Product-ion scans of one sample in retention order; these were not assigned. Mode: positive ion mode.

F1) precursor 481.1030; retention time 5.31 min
strong (>30%): 219.018 237.028 301.060 319.070 335.043 347.065 353.056 435.096
medium (5-30%): 51.065 82.909 201.007 209.011 223.026 227.023 232.826 291.054 297.746 299.044 315.054 329.053 333.061 335.140 335.187 349.058 367.070 417.084 453.106 481.101

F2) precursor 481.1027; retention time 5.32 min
strong (>30%): 219.017 237.028 301.059 319.070 335.044 347.065 353.054 435.095
medium (5-30%): 170.996 199.027 201.008 209.013 223.028 241.039 273.044 291.054 299.046 315.053 349.061 355.071 417.087 453.105 481.100
weak (<5%): 189.007 253.039 260.045 333.062 376.072

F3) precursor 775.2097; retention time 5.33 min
strong (>30%): 151.039 467.097
medium (5-30%): 317.065 335.143
weak (<5%): 85.029 234.971 335.183 670.517 743.159 746.199

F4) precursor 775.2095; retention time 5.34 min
strong (>30%): 151.039 467.096
medium (5-30%): 317.063
weak (<5%): 63.966 168.056 171.094 562.774 678.229 737.319

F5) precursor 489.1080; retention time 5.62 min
strong (>30%): 158.997 173.012 191.022 201.006
medium (5-30%): 98.976 116.986 131.002 165.090 177.007 214.037 219.017 230.939 244.996 283.064 301.075 325.075 335.147 335.188 343.085 396.194

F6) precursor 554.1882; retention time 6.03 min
strong (>30%): 152.062 165.070 167.085
medium (5-30%): 79.055 166.078 335.215 335.257
weak (<5%): 120.906 128.063 141.069 155.865 169.065 217.832 313.288 409.715 422.886 424.057 433.194 472.059 535.379

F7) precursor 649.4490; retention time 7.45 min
strong (>30%): 177.088 193.120 207.099 223.130 253.140
medium (5-30%): 59.050 131.107 269.171 299.182
weak (<5%): 251.125 283.151 369.223

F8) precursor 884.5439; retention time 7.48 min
strong (>30%): 545.218 605.239 884.544
medium (5-30%): 533.218 534.225 547.234 562.256 606.246 852.517
weak (<5%): 473.194 474.203 500.218 506.231 517.224 529.223 530.231 546.224 548.240 573.212 574.220 590.253 607.257 608.258

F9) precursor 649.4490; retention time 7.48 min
strong (>30%): 177.088 193.120 207.099 223.130 253.141
medium (5-30%): 131.107 269.172 299.182
weak (<5%): 59.050 251.125 283.152 297.167 339.214 369.225

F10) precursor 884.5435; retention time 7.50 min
strong (>30%): 545.218 605.239 884.543
medium (5-30%): 533.218 534.226 547.233 562.258 606.246 852.517
weak (<5%): 473.197 474.205 500.220 506.231 517.223 530.230 546.223 573.212 574.219 607.254 608.258

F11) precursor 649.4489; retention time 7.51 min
strong (>30%): 177.088 193.120 207.099 223.130 253.141
medium (5-30%): 131.107 269.172 299.183
weak (<5%): 59.050 251.125 267.156 283.151 339.214 369.224

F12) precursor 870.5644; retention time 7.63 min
strong (>30%): 870.564
medium (5-30%): 519.239 520.246 531.239 533.254 548.277 591.259 592.267
weak (<5%): 459.218 460.223 492.251 503.245 505.225 516.254 532.244 534.255 559.233 560.243 593.275 594.277 838.537 855.544

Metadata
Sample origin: Matricaria chamomilla var. recutita
Acquired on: Orbitrap Fusion
Setting: botanical garden, adult live plants
Material: stem
Data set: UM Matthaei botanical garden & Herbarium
